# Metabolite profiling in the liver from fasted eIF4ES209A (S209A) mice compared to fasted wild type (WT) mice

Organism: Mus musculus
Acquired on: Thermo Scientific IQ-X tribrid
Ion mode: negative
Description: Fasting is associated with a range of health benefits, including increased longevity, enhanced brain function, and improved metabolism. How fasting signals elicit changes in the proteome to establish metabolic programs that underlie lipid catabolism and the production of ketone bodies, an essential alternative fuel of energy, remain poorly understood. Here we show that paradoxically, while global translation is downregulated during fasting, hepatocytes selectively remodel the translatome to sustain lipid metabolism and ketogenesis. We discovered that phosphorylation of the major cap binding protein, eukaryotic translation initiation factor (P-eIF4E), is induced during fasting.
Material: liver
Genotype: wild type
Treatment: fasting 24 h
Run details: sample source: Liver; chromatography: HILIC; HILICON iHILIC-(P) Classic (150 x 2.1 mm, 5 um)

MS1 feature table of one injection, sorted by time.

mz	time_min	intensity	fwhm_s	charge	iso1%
114.020	16.59	3.1e4	162	-	-
103.040	16.67	7.9e4	14	-	-
123.056	16.67	1.5e4	252	-	-
139.051	16.67	1.1e4	249	-	-
74.994	16.69	2.1e4	90	-	-
99.009	16.69	1.4e4	6	-	-
74.025	16.80	8.7e4	8	-	-
144.030	16.80	9.1e3	238	-	-
94.980	16.82	9.6e4	75	-	-
118.041	16.85	1.4e4	252	-	-
87.020	16.85	8.5e3	243	-	-
116.035	16.88	3.0e4	253	-	-
138.031	16.88	1.2e4	153	-	-
72.009	16.88	1.1e4	139	-	-
80.965	16.90	1.2e5	252	-	-
117.019	16.90	4.3e4	251	-	-
87.045	16.90	2.7e4	252	-	-
103.004	16.90	1.1e4	249	-	-
126.031	16.93	1.4e4	147	-	-
101.061	16.96	2.2e4	252	-	-
115.051	16.96	1.2e4	251	-	-
96.009	16.98	7.1e4	17	-	-
141.019	16.98	9.5e3	251	-	-
85.029	17.01	3.9e4	254	-	-
115.040	17.01	3.5e4	232	-	-
94.030	17.03	2.8e4	254	-	-
256.236	17.03	2.3e4	251	-	-
102.020	17.03	2.2e4	249	-	-
103.040	17.06	8.1e4	25	-	-
86.025	17.06	4.8e4	180	-	-
87.009	17.06	4.7e4	248	-	-
95.025	17.06	4.2e4	222	-	-
122.025	17.06	3.2e4	254	-	-
91.030	17.06	2.9e4	16	-	-
115.076	17.06	2.8e4	237	-	-
107.025	17.06	1.6e4	172	-	-
152.046	17.06	1.2e4	207	-	-
99.045	17.06	1.1e4	252	-	-
126.019	17.06	1.0e4	207	-	-
124.051	17.06	9.0e3	90	-	-
121.041	17.09	1.2e5	55	-	-
74.025	17.09	1.0e5	73	-	-
121.029	17.09	8.7e4	251	-	-
111.020	17.09	7.9e4	79	-	-
75.009	17.09	4.7e4	90	-	-
125.035	17.09	4.6e4	251	1	8
82.030	17.09	4.0e4	256	-	-
114.020	17.09	3.6e4	73	-	-
113.036	17.09	3.4e4	206	-	-
99.020	17.09	3.1e4	129	-	-
112.040	17.09	2.5e4	251	-	-
129.056	17.09	2.3e4	252	-	-
111.009	17.09	1.8e4	251	-	-
135.045	17.09	1.8e4	252	-	-
127.015	17.09	1.7e4	249	-	-
136.051	17.09	1.6e4	32	-	-
143.071	17.09	1.5e4	248	-	-
137.024	17.09	8.7e3	251	-	-
166.054	17.11	1.0e5	25	-	-
145.051	17.11	1.0e4	252	-	-
91.024	17.14	1.0e4	38	-	-
116.931	17.14	9.0e3	22	-	-
108.020	17.17	1.2e4	166	-	-
140.035	17.17	1.0e4	251	-	-
110.025	17.19	3.0e4	245	-	-
123.020	17.19	1.2e4	172	-	-
155.046	17.19	1.1e4	248	-	-
129.030	17.19	8.5e3	144	-	-
99.020	17.27	2.5e4	8	-	-
91.030	17.30	3.0e4	33	-	-
147.030	17.30	1.8e4	246	-	-
171.102	17.30	1.4e4	249	-	-
134.894	17.35	4.8e4	14	-	-
130.087	17.41	3.3e4	46	-	-
113.036	17.41	3.3e4	16	-	-
129.092	17.41	1.2e4	248	-	-
103.040	17.43	7.2e4	30	-	-
115.004	17.43	1.3e4	41	-	-
191.019	17.46	1.1e4	246	-	-
166.054	17.48	9.2e4	35	-	-
96.009	17.48	6.3e4	38	-	-
124.040	17.51	3.7e4	16	-	-
157.087	17.51	1.5e4	246	-	-
136.040	17.51	8.6e3	249	-	-
134.894	17.54	4.4e4	6	-	-
100.985	17.64	5.9e4	11	-	-
83.025	17.70	4.8e4	21	-	-
95.025	17.70	3.6e4	21	-	-
141.030	17.70	1.1e4	175	-	-
134.894	17.75	5.0e4	13	-	-
112.986	17.80	2.9e4	10	-	-
103.040	17.86	6.5e4	9	-	-
112.004	17.86	1.2e4	120	-	-
85.004	17.88	2.9e4	136	-	-
100.004	17.88	2.5e4	125	-	-
72.993	17.88	2.1e4	108	-	-
100.016	17.91	1.2e4	38	-	-
108.045	17.91	1.2e4	251	-	-
73.017	17.93	3.6e4	43	-	-
239.140	17.96	3.7e4	246	-	-
115.040	17.96	3.4e4	21	-	-
115.076	17.96	2.6e4	13	-	-
269.212	17.96	1.0e4	229	-	-
143.915	17.99	5.2e4	14	-	-
100.985	17.99	4.9e4	21	-	-
95.025	17.99	3.1e4	6	-	-
130.087	17.99	2.7e4	9	-	-
